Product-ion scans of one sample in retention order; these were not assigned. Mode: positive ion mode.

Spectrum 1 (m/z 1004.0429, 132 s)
157.0878 (166) 556.2344 (40) 742.2978 (87) 778.6926 (55) 827.2416 (100) 943.9901 (1000) 944.1320 (72) 945.0033 (172) 946.0172 (113) 949.8896 (94) 951.7859 (40)

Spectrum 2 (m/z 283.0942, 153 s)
97.0691 (105) 107.0865 (183) 121.1022 (156) 125.0965 (114) 129.1012 (192) 131.0509 (135) 136.0619 (1000) 143.9333 (177) 174.8830 (204) 191.1514 (147) 200.9622 (180) 203.9439 (147) 213.9193 (156) 222.9546 (120) 224.9022 (204) 227.8826 (129) 231.9251 (174) 232.9294 (231) 236.9069 (177) 237.8758 (180) 244.9225 (186) 245.0066 (144) 254.9141 (171) 255.1302 (147) 262.9357 (156) 263.9057 (135) 264.9176 (111) 280.0407 (123)

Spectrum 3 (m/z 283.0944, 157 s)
56.0612 (91) 119.0351 (82) 136.0617 (1000) 151.1071 (79) 154.1336 (77) 162.9533 (84) 165.0099 (81) 168.9315 (77) 173.1583 (71) 185.9269 (77) 195.1092 (68) 195.1732 (71) 198.9334 (87) 211.9650 (77) 226.0798 (78) 226.8765 (71) 226.9575 (87) 227.8938 (68) 242.9179 (145) 246.8419 (78) 246.9013 (82) 250.9485 (91) 262.9360 (88) 263.9023 (72) 265.9039 (75) 267.1544 (66) 280.9576 (91) 281.1277 (69)

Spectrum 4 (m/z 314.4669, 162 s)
115.0862 (191) 129.1026 (1000) 136.0650 (188) 167.1127 (174) 169.1359 (153) 189.0826 (162) 200.1872 (177) 209.0890 (185) 222.1561 (156) 224.9173 (185) 226.1248 (156) 232.1496 (171) 240.1379 (168) 241.1500 (174) 241.1706 (171) 242.9272 (191) 243.1816 (156) 250.9483 (206) 255.1273 (174) 257.1657 (174) 257.8907 (177) 258.9176 (200) 275.2064 (165) 279.9011 (206) 294.9192 (262) 296.9130 (221) 299.1908 (179) 312.9098 (156)

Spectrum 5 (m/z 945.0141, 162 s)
152.0553 (221) 481.2888 (80) 507.5004 (206) 864.9122 (80) 883.5887 (221) 902.1240 (191) 926.4281 (156) 945.0042 (1000)

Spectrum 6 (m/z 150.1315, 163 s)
93.0709 (51) 104.0530 (60) 107.0724 (66) 108.0824 (44) 116.0470 (50) 116.9305 (67) 118.0578 (53) 120.0831 (112) 121.0848 (40) 122.0129 (50) 122.0942 (70) 123.0990 (44) 131.9753 (67) 132.0805 (53) 134.0967 (346) 135.1039 (1000) 136.1078 (107) 137.1113 (41) 150.1286 (95)

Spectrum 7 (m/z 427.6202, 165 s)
112.0504 (505) 129.1008 (165) 131.0852 (162) 136.0621 (1000) 152.0610 (288) 161.0583 (165) 179.0741 (179) 193.0990 (162) 216.0882 (578) 227.0983 (154) 227.1403 (168) 244.1259 (196) 244.9133 (187) 255.1463 (159) 272.1578 (201) 283.1793 (165) 284.1388 (165) 290.0533 (170) 298.1428 (173) 298.9704 (198) 315.2067 (173) 332.9354 (159) 360.8817 (184) 360.9916 (156) 362.1875 (156) 392.9353 (193) 421.2065 (198) 425.6908 (165)

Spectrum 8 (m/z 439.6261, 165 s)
126.0890 (87) 129.1034 (87) 136.0621 (1000) 137.0661 (103) 171.1149 (160) 185.0730 (73) 198.9558 (74) 199.1832 (125) 201.1344 (93) 213.1226 (91) 216.0882 (151) 226.1564 (93) 235.1154 (78) 244.1601 (73) 262.0685 (82) 286.1013 (73) 286.9367 (81) 308.3719 (68) 332.0752 (106) 333.0843 (76) 334.9174 (69) 346.1586 (87) 357.6982 (68) 375.2255 (81) 380.2383 (73) 408.2178 (97) 416.9370 (76) 421.7377 (83)

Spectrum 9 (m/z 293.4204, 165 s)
105.0665 (170) 112.0471 (256) 119.0353 (170) 124.0770 (157) 129.1013 (191) 133.9805 (164) 136.0604 (1000) 152.0577 (179) 152.9505 (207) 153.0533 (145) 162.9101 (142) 163.9150 (151) 168.0996 (179) 186.9159 (139) 196.0053 (170) 196.9119 (139) 197.9097 (157) 207.1052 (154) 211.9852 (179) 225.0785 (241) 240.9522 (173) 243.0481 (161) 258.1752 (204) 261.9203 (185) 263.1747 (157) 265.9767 (198) 271.9245 (167) 284.0784 (176)

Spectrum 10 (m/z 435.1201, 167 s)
109.0508 (80) 129.1005 (93) 136.0629 (1000) 136.0949 (95) 137.0640 (134) 170.1469 (79) 216.0867 (170) 243.1476 (87) 262.1525 (83) 285.1799 (75) 287.1864 (82) 300.9318 (79) 305.0541 (112) 320.8998 (87) 327.9830 (75) 328.8413 (79) 329.6936 (82) 332.0683 (164) 337.8413 (76) 341.1341 (83) 354.2028 (88) 366.1793 (87) 373.0162 (74) 398.2396 (79) 411.2194 (96) 425.1985 (83) 429.7370 (75) 432.2407 (76)

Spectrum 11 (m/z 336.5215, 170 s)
98.9963 (185) 102.0549 (182) 103.0608 (185) 123.0484 (222) 123.1213 (197) 135.9093 (182) 136.0756 (1000) 141.0685 (194) 149.0957 (240) 168.1163 (212) 183.0778 (200) 185.1437 (329) 226.1236 (182) 251.1146 (649) 255.1573 (191) 257.1978 (185) 261.1353 (178) 265.1870 (203) 266.0529 (185) 269.1207 (335) 273.0779 (185) 283.1352 (320) 291.0848 (237) 295.8680 (182) 300.1645 (431) 307.1433 (182) 316.9052 (175) 325.1132 (188)

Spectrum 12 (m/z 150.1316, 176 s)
103.0547 (54) 104.0539 (69) 107.0690 (49) 108.0783 (58) 109.0072 (49) 114.9988 (59) 115.0564 (55) 117.0524 (58) 119.0807 (41) 120.0809 (256) 120.1232 (53) 121.0850 (61) 122.1031 (63) 134.0969 (570) 134.9435 (60) 135.1044 (1000) 136.1052 (205) 148.1082 (55) 150.1288 (154)

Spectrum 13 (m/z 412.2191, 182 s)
110.0694 (287) 120.0784 (178) 127.0383 (204) 127.0847 (185) 135.0706 (188) 141.0660 (204) 143.0823 (217) 166.0879 (188) 168.0789 (191) 173.0247 (194) 184.0735 (1000) 185.0823 (338) 201.1253 (178) 207.0908 (223) 211.1303 (226) 244.0824 (191) 257.0731 (194) 269.9655 (191) 274.8927 (239) 295.1595 (217) 312.1367 (252) 318.1780 (191) 321.0350 (201) 338.1300 (182) 355.1657 (233) 374.8554 (201) 384.2145 (188) 395.1158 (198)

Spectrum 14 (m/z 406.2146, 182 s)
114.0615 (193) 120.0817 (315) 135.1006 (190) 143.0847 (203) 144.0646 (203) 178.1086 (193) 184.0743 (371) 187.0927 (223) 202.1206 (485) 238.1430 (200) 242.8465 (207) 253.0430 (200) 257.0821 (190) 274.1903 (292) 284.1522 (220) 285.9228 (200) 287.1760 (220) 295.1185 (207) 314.2216 (207) 329.8559 (213) 330.8398 (207) 333.1569 (210) 338.1734 (203) 373.2004 (207) 383.1581 (259) 384.1482 (207) 404.2229 (1000) 406.2086 (229)

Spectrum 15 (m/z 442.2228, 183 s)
99.9848 (123) 104.0564 (171) 110.0739 (187) 112.0872 (130) 136.0531 (178) 146.0642 (126) 148.0616 (167) 156.0779 (1000) 157.1378 (151) 192.1269 (142) 218.1522 (128) 251.1568 (146) 255.1560 (126) 269.1618 (233) 276.0854 (123) 302.1033 (132) 317.0469 (130) 322.8493 (135) 332.0103 (167) 344.8456 (185) 345.1191 (146) 354.2178 (128) 363.0973 (132) 372.8932 (176) 373.3123 (144) 380.0561 (132) 405.1839 (123) 422.2326 (128)

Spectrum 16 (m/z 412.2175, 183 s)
99.0458 (146) 110.0727 (115) 113.0924 (124) 120.0788 (134) 129.0991 (190) 130.0483 (138) 135.0869 (122) 161.0940 (115) 163.1211 (153) 165.0688 (188) 180.1170 (140) 184.0733 (1000) 225.0428 (134) 258.1114 (126) 273.2489 (120) 289.8874 (122) 293.1222 (130) 300.1176 (118) 312.1088 (128) 322.9887 (140) 323.1596 (120) 339.3977 (126) 352.8804 (153) 356.1306 (128) 359.1905 (126) 360.1982 (122) 370.2769 (138) 397.2235 (140)

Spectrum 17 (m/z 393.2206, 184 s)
101.0743 (575) 110.0714 (660) 115.0564 (596) 119.0503 (585) 120.0818 (596) 129.1014 (1000) 137.0997 (638) 138.0919 (713) 150.0546 (596) 159.1072 (564) 169.1334 (596) 177.1036 (670) 208.1520 (585) 211.0794 (638) 235.1125 (585) 238.1525 (564) 240.1375 (649) 251.1347 (691) 258.9078 (575) 284.0515 (681) 303.1172 (575) 306.2057 (627) 309.9188 (596) 338.9725 (585) 347.8716 (787) 352.6801 (681) 364.8552 (575) 384.1993 (627)

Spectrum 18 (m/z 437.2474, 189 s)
110.0729 (1000) 112.0851 (495) 129.0983 (533) 141.1441 (673) 152.1437 (523) 157.1053 (598) 160.0777 (579) 198.0166 (552) 205.0968 (598) 208.1003 (486) 232.0890 (514) 256.1806 (561) 259.0426 (542) 292.1688 (552) 299.2011 (607) 304.1024 (467) 306.1604 (505) 323.2212 (514) 327.0897 (467) 327.2085 (533) 340.0616 (635) 347.1777 (654) 352.0748 (495) 363.1541 (523) 372.2593 (467) 393.2235 (514) 416.1979 (486) 417.2501 (486)

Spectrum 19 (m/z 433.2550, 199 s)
97.0634 (81) 111.0698 (99) 120.0808 (912) 121.0853 (109) 126.0601 (112) 129.1043 (114) 130.0643 (88) 136.0764 (82) 151.1219 (90) 155.1211 (88) 161.1283 (94) 169.1050 (96) 169.1333 (1000) 170.1360 (208) 189.1233 (493) 190.1319 (162) 197.1288 (367) 211.0998 (85) 217.1330 (619) 218.1355 (207) 245.1313 (207) 249.1550 (90) 269.0120 (96) 282.1834 (97) 286.1780 (226) 287.1826 (147) 288.1519 (88) 391.2058 (84)

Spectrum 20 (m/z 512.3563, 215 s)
110.0738 (135) 116.0693 (172) 129.1049 (187) 143.1157 (380) 171.1140 (1000) 172.1178 (260) 185.1302 (116) 199.1798 (333) 205.0885 (139) 227.1764 (189) 228.1737 (116) 229.1598 (121) 239.1801 (297) 266.1051 (127) 270.1459 (119) 284.1979 (776) 285.2002 (200) 286.2061 (116) 313.8731 (116) 319.9098 (118) 369.2823 (295) 372.7245 (158) 375.9126 (131) 410.9169 (125) 433.4874 (119) 436.3470 (119) 446.9111 (123) 471.2598 (129)

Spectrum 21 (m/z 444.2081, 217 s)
101.0603 (151) 104.0531 (169) 110.0758 (144) 111.0824 (186) 112.0872 (146) 133.1027 (149) 149.0303 (136) 149.1327 (257) 150.1363 (154) 165.1225 (151) 167.1439 (141) 179.0679 (141) 181.1040 (134) 183.1430 (151) 223.1095 (136) 232.0740 (156) 244.9851 (174) 256.1361 (164) 259.1911 (1000) 260.1911 (141) 267.9488 (209) 270.8724 (166) 285.1833 (141) 310.8901 (184) 381.9636 (166) 407.1654 (181) 415.8490 (136) 425.1740 (179)

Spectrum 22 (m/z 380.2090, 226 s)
121.1003 (179) 127.0318 (371) 128.0386 (316) 140.0375 (211) 161.0739 (182) 168.0791 (185) 175.0860 (230) 190.1460 (182) 191.0667 (179) 193.0439 (198) 193.0826 (259) 195.8801 (179) 196.1699 (179) 211.1344 (179) 221.1252 (224) 227.1705 (211) 243.0856 (179) 245.1974 (444) 259.9147 (201) 273.8842 (188) 277.0220 (233) 277.1741 (1000) 291.1826 (182) 308.1773 (195) 319.1728 (185) 336.1853 (188) 354.8924 (198) 380.2034 (262)

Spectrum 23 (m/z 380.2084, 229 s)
115.0339 (146) 120.0819 (111) 123.0551 (135) 127.0363 (190) 127.0745 (119) 141.0479 (319) 154.0504 (131) 156.0613 (127) 169.0974 (115) 188.0935 (127) 233.7751 (111) 237.1127 (125) 245.2034 (135) 260.8751 (113) 273.1967 (178) 277.1756 (1000) 293.1664 (206) 301.1877 (137) 306.1793 (158) 307.1820 (147) 320.9144 (119) 321.1462 (119) 323.8337 (115) 336.1840 (119) 336.2110 (150) 363.1786 (168) 373.2204 (113) 380.2032 (180)

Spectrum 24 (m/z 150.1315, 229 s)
80.0393 (47) 89.0388 (55) 90.9418 (62) 93.0587 (71) 97.9930 (48) 103.0568 (62) 104.0065 (61) 106.0635 (113) 107.0721 (90) 108.0809 (54) 117.0740 (125) 120.0838 (119) 121.0835 (82) 122.0922 (57) 127.0093 (46) 132.0807 (47) 134.0959 (694) 135.1048 (1000) 136.1064 (153) 138.0920 (48)

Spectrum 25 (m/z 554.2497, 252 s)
106.0481 (111) 123.1258 (148) 125.0612 (120) 137.0584 (239) 161.0933 (136) 167.0823 (122) 203.1834 (130) 231.1757 (237) 233.0788 (118) 249.1857 (251) 277.1795 (1000) 278.1839 (270) 280.0814 (113) 298.1698 (118) 318.2072 (115) 328.1168 (155) 336.9059 (142) 351.2176 (359) 352.2207 (181) 369.2259 (311) 371.2316 (122) 399.7069 (124) 405.8457 (118) 448.3555 (136) 465.0693 (128) 483.2607 (124) 484.2018 (113) 552.3511 (109)

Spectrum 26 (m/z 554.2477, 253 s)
109.0675 (178) 123.0816 (161) 128.0814 (161) 137.0623 (305) 169.0843 (186) 185.0841 (161) 222.0199 (198) 231.1756 (246) 249.1860 (429) 277.1794 (978) 278.1848 (432) 295.1955 (189) 309.1067 (169) 319.0275 (158) 323.1213 (175) 342.8235 (164) 351.2138 (1000) 352.2195 (257) 364.2170 (189) 369.2249 (291) 371.2275 (158) 379.0715 (198) 412.3340 (209) 421.2397 (195) 427.8004 (218) 446.1750 (184) 453.7483 (192) 465.2921 (198)

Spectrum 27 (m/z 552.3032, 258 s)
97.9930 (156) 104.1019 (192) 117.9660 (159) 121.0806 (156) 124.0461 (168) 137.0634 (344) 149.1322 (177) 173.1349 (189) 174.0211 (153) 184.0752 (347) 185.0840 (183) 231.1684 (156) 242.0814 (168) 249.1870 (231) 258.1211 (168) 259.1741 (165) 260.0623 (156) 277.1775 (1000) 351.2176 (719) 352.2151 (177) 354.8662 (192) 385.4644 (159) 393.3066 (168) 431.1851 (156) 442.4917 (159) 453.9984 (180) 493.2268 (159) 550.2712 (171)

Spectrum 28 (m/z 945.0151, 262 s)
123.0817 (671) 135.0038 (607) 220.0938 (519) 248.1635 (569) 264.1706 (506) 296.0225 (443) 306.0321 (544) 312.1550 (658) 362.8134 (671) 371.1626 (569) 427.2408 (797) 472.0004 (936) 481.2416 (468) 617.8123 (620) 636.9382 (683) 669.3596 (468) 676.2458 (519) 683.6823 (658) 695.4195 (759) 709.3329 (506) 731.7797 (443) 744.6867 (443) 748.0903 (911) 754.0789 (557) 801.0829 (493) 802.9259 (1000) 861.4465 (633) 922.0312 (468)

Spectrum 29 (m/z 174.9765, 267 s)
97.9891 (117) 101.9506 (127) 115.0394 (141) 120.9524 (144) 122.9470 (228) 122.9734 (171) 134.9413 (94) 135.8607 (45) 136.9368 (102) 138.9575 (417) 140.9613 (491) 145.0149 (131) 148.9573 (146) 150.9575 (119) 152.9476 (84) 156.9616 (375) 156.9908 (151) 157.9647 (134) 158.9685 (295) 162.0228 (104) 168.9654 (89) 174.9738 (1000)

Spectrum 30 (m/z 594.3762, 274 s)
98.9844 (74) 104.1072 (230) 105.1114 (73) 132.1017 (295) 267.1318 (75) 327.1438 (88) 331.8400 (89) 334.7721 (82) 363.1846 (80) 376.2134 (84) 384.3203 (75) 386.2227 (88) 402.9518 (103) 439.2407 (75) 451.8552 (74) 457.2267 (78) 464.8886 (89) 480.3029 (77) 521.9805 (74) 558.3398 (177) 559.2427 (74) 559.3386 (183) 560.3362 (123) 576.3521 (1000) 577.2297 (74) 577.3575 (166) 578.3576 (113) 594.3673 (147)

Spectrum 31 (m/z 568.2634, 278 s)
107.0835 (98) 135.0824 (87) 137.0609 (215) 151.0804 (145) 154.1313 (91) 157.1005 (87) 163.1086 (87) 163.1492 (107) 193.1242 (104) 231.1707 (147) 249.1821 (202) 277.0686 (97) 277.1792 (1000) 278.1867 (142) 297.1259 (148) 346.9520 (88) 351.2182 (483) 352.2224 (215) 353.2144 (97) 364.1949 (140) 364.2210 (108) 375.6657 (84) 383.2453 (141) 426.8461 (84) 441.0112 (103) 459.9631 (98) 481.8223 (88) 503.1750 (88)

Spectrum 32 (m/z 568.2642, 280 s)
107.0897 (58) 111.0804 (52) 123.0463 (55) 137.0617 (147) 140.0400 (63) 147.0857 (55) 149.0968 (91) 159.9696 (62) 163.0770 (55) 213.1608 (75) 231.1704 (84) 241.1573 (60) 249.1856 (228) 262.0851 (69) 275.0814 (55) 277.1794 (1000) 278.1842 (148) 295.2217 (54) 318.1983 (54) 351.2158 (729) 352.2198 (106) 364.2119 (62) 383.2412 (324) 383.3021 (64) 384.2438 (59) 395.2121 (54) 396.2291 (53) 469.9834 (61)

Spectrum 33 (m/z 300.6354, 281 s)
95.0855 (414) 97.1019 (365) 109.1006 (508) 124.0041 (392) 137.0533 (365) 137.0906 (370) 147.1219 (547) 169.0787 (398) 193.0938 (563) 197.1106 (370) 198.0925 (403) 208.1810 (403) 222.1446 (608) 223.1067 (414) 226.1221 (398) 235.1146 (425) 243.0424 (365) 244.1322 (613) 252.8916 (376) 253.1378 (978) 262.1412 (1000)

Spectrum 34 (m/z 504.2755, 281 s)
112.0895 (532) 142.0537 (532) 159.0924 (606) 162.0163 (945) 170.9944 (532) 179.0452 (505) 186.9135 (542) 192.0444 (615) 212.1479 (844) 238.1556 (514) 276.9196 (652) 292.1149 (505) 293.1652 (551) 295.1192 (936) 297.1878 (578) 299.1500 (486) 341.1921 (578) 346.2370 (551) 369.0109 (643) 371.2699 (624) 444.2395 (807) 444.2689 (551) 444.7808 (496) 462.2924 (551) 477.0074 (679) 486.2618 (1000) 488.2892 (496) 502.2336 (661)

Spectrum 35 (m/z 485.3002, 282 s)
158.0812 (43) 213.1644 (47) 256.1703 (47) 319.2470 (58) 320.2481 (48) 337.2528 (373) 338.2581 (112) 412.2859 (1000) 413.2852 (264) 414.2854 (69) 430.2956 (322) 431.2971 (76) 448.3065 (47) 449.3086 (62) 470.2924 (89) 474.2602 (46)

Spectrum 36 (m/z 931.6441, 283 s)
104.1060 (124) 135.0801 (165) 188.1672 (106) 207.1113 (157) 213.1724 (109) 219.9934 (122) 235.0914 (200) 261.1227 (160) 403.1679 (127) 412.2889 (256) 430.2947 (598) 431.3034 (167) 438.8866 (109) 447.1973 (106) 448.3046 (575) 449.3109 (327) 460.5011 (114) 466.3135 (1000) 467.3239 (268) 468.3022 (132) 526.2408 (144) 711.1625 (187) 741.6971 (124) 764.1786 (122) 771.1262 (129) 823.6235 (172) 861.1717 (116) 867.3441 (127)

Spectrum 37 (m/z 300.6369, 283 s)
95.0835 (396) 121.1025 (371) 150.0548 (365) 178.0877 (365) 185.1356 (447) 186.0059 (371) 188.9624 (434) 201.1009 (377) 203.0874 (440) 205.0999 (434) 210.9525 (421) 213.1277 (465) 220.1115 (396) 226.1175 (428) 233.1031 (377) 235.1268 (371) 240.1031 (465) 240.2272 (365) 244.1334 (1000) 253.1371 (755) 253.1955 (403) 255.1118 (403) 257.2555 (390) 266.0857 (390) 276.9328 (421) 282.1033 (560)

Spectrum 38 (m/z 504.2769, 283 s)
98.0620 (763) 140.1483 (829) 197.0491 (723) 214.1644 (750) 227.0838 (644) 290.8644 (723) 303.1734 (644) 308.1349 (1000) 310.9851 (697) 313.2247 (697) 328.1780 (710) 331.1229 (763) 358.9910 (723) 362.3169 (671) 369.8485 (934) 372.8553 (671) 384.8592 (934) 391.1864 (658) 403.1279 (671) 412.3867 (894) 413.2561 (789) 422.2331 (789) 461.2360 (710) 461.2702 (789) 475.0013 (1000) 486.2650 (973) 486.3235 (684) 488.2829 (684)

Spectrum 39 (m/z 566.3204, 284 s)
104.1049 (138) 111.0385 (113) 138.0641 (115) 184.0743 (1000) 185.0803 (180) 185.1114 (129) 203.1807 (109) 217.1132 (106) 247.1927 (111) 249.1842 (225) 261.1422 (107) 277.1793 (606) 278.1882 (340) 278.2361 (148) 315.9040 (104) 327.1263 (115) 351.2125 (422) 352.2174 (119) 363.1738 (140) 364.2133 (173) 372.3484 (121) 381.1993 (136) 387.1194 (123) 394.9508 (115) 422.9125 (104) 431.1878 (138) 431.6707 (125) 432.9203 (125)

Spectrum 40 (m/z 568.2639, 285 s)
115.0929 (96) 129.1084 (122) 137.0593 (120) 184.0763 (174) 202.0475 (133) 231.1856 (128) 249.1833 (148) 263.1334 (114) 265.1128 (96) 267.1191 (103) 276.1288 (111) 277.1019 (101) 277.1807 (1000) 279.0500 (107) 295.2013 (98) 318.2129 (124) 336.1212 (101) 351.2158 (601) 352.2214 (137) 365.2237 (96) 379.1801 (118) 379.2230 (126) 383.2468 (113) 389.9909 (96) 410.8809 (111) 438.9285 (99) 451.2933 (98) 518.2132 (101)

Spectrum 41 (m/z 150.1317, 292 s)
108.0807 (41) 119.0721 (64) 120.0814 (227) 121.0818 (64) 133.0742 (41) 134.0969 (583) 135.1047 (1000) 136.1088 (184) 150.1288 (250)

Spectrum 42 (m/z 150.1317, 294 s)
103.0527 (40) 107.0724 (57) 120.0810 (170) 134.0971 (321) 135.1047 (1000) 136.1087 (86) 150.1304 (280)

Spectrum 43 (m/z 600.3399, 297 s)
95.0835 (181) 123.0860 (192) 125.0018 (172) 129.1128 (178) 162.0225 (178) 173.1193 (184) 179.0451 (158) 184.0745 (1000) 187.1149 (155) 193.0855 (178) 238.1312 (172) 266.2480 (164) 324.8157 (178) 345.1306 (167) 345.9074 (195) 381.1669 (155) 392.8649 (189) 404.3115 (158) 411.2317 (172) 414.2478 (164) 418.2513 (254) 419.2419 (153) 424.8830 (169) 425.2728 (234) 437.2450 (350) 438.2527 (232) 459.1141 (198) 597.8629 (184)

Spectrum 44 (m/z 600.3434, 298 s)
104.1101 (87) 105.1116 (104) 123.1281 (81) 124.9990 (82) 130.0576 (112) 184.0732 (1000) 185.0749 (141) 203.1382 (92) 221.1581 (81) 225.0492 (79) 229.1596 (93) 233.0547 (101) 259.1168 (79) 353.8798 (101) 355.1255 (84) 371.2050 (79) 397.1410 (85) 397.1727 (95) 411.2361 (143) 425.9095 (102) 427.2701 (76) 434.7857 (104) 437.2333 (115) 504.1357 (76) 521.9995 (82) 539.2358 (115) 556.8553 (89) 581.2172 (78)

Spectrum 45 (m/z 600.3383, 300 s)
100.0785 (60) 104.1086 (75) 107.9668 (63) 125.0034 (60) 171.0674 (93) 178.1091 (100) 181.0775 (98) 184.0742 (1000) 185.0768 (107) 186.0874 (63) 291.8837 (76) 306.2480 (61) 315.0732 (72) 317.0652 (75) 323.1753 (67) 339.1608 (72) 357.2061 (66) 367.2202 (76) 412.8721 (78) 415.2451 (94) 424.2272 (98) 429.2221 (63) 468.6729 (85) 512.9677 (76) 541.7618 (83) 582.3016 (135) 597.3281 (76) 598.3159 (64)

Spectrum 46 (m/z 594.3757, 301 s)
104.1076 (1000) 132.1043 (599) 143.0706 (259) 178.1036 (416) 178.1222 (299) 184.0675 (254) 185.1329 (269) 195.0678 (259) 213.1026 (244) 240.1100 (254) 243.0578 (254) 291.2175 (249) 303.0971 (320) 303.1953 (335) 304.1895 (249) 339.1451 (294) 350.1324 (269) 378.2081 (305) 388.3417 (325) 406.3228 (345) 431.1494 (340) 478.1902 (274) 491.5204 (381) 540.9234 (249) 544.2286 (289) 558.1376 (325) 558.3492 (264) 576.3635 (350)

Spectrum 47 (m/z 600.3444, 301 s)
104.1060 (279) 121.1003 (117) 124.9979 (113) 128.0432 (109) 130.0598 (96) 138.0639 (124) 184.0732 (1000) 184.1151 (130) 235.1236 (175) 240.1069 (145) 283.0835 (134) 293.1429 (111) 299.2015 (102) 313.1613 (98) 337.1689 (98) 349.2169 (109) 398.1803 (100) 415.2472 (111) 421.1459 (115) 429.0775 (115) 468.2203 (98) 476.8334 (100) 485.3014 (100) 509.7901 (98) 517.2221 (102) 582.3215 (122) 584.3203 (109) 600.3422 (134)

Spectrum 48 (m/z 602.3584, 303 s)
97.0653 (120) 113.0606 (88) 121.1002 (105) 129.9916 (90) 148.0622 (100) 161.9134 (148) 165.0918 (105) 170.1157 (120) 177.1274 (102) 184.0741 (1000) 206.1212 (90) 257.2117 (111) 258.1030 (111) 273.1403 (86) 275.2295 (92) 349.1979 (83) 396.8586 (107) 422.2203 (85) 437.2698 (102) 456.8138 (96) 487.3680 (85) 519.2370 (86) 521.9257 (96) 536.8204 (105) 540.2380 (85) 566.3336 (86) 582.3249 (92) 583.1573 (103)

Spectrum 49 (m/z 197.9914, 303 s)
97.9791 (172) 111.0509 (200) 111.9692 (190) 114.0956 (231) 116.0018 (231) 116.9383 (121) 120.9523 (183) 122.9468 (183) 123.0793 (131) 124.9453 (145) 130.8874 (141) 136.9273 (141) 138.9494 (200) 138.9895 (183) 140.9621 (162) 143.0015 (128) 152.9549 (97) 156.9636 (1000) 157.9546 (200) 158.9566 (176) 169.0713 (124) 169.9289 (124) 174.9743 (186) 175.9724 (228) 176.9818 (379)

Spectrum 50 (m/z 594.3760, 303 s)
104.1067 (1000) 105.1093 (238) 123.0858 (281) 132.0965 (385) 133.1040 (437) 181.0803 (260) 184.0692 (255) 232.1434 (212) 241.0214 (251) 267.1607 (277) 279.0858 (208) 291.1049 (225) 335.1832 (351) 337.1938 (212) 371.1694 (273) 384.1989 (212) 398.7755 (273) 415.9135 (316) 417.8313 (299) 451.4993 (251) 481.3147 (320) 495.2680 (204) 505.1938 (281) 517.2528 (255) 537.2904 (221) 539.2343 (238) 576.3392 (312) 576.4085 (273)

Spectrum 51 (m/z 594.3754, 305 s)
104.1059 (1000) 131.9046 (122) 132.1034 (320) 179.1089 (105) 193.0853 (132) 203.1407 (130) 213.0473 (132) 225.0727 (119) 229.1274 (126) 231.2168 (128) 235.1339 (126) 249.1926 (160) 250.1045 (109) 278.9033 (134) 293.1393 (143) 295.1086 (117) 298.9156 (124) 305.1759 (119) 320.1659 (126) 323.1820 (105) 325.1814 (141) 373.1782 (111) 406.2944 (105) 414.3650 (119) 425.2889 (147) 480.7915 (107) 493.1362 (107) 577.3317 (109)

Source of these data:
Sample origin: Acropora yongei
Acquired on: maXis
Material: coral tissue extract
Extract: 70% methanol
Method: C18 UPLC, positive ESI, maXis Q-TOF
Title: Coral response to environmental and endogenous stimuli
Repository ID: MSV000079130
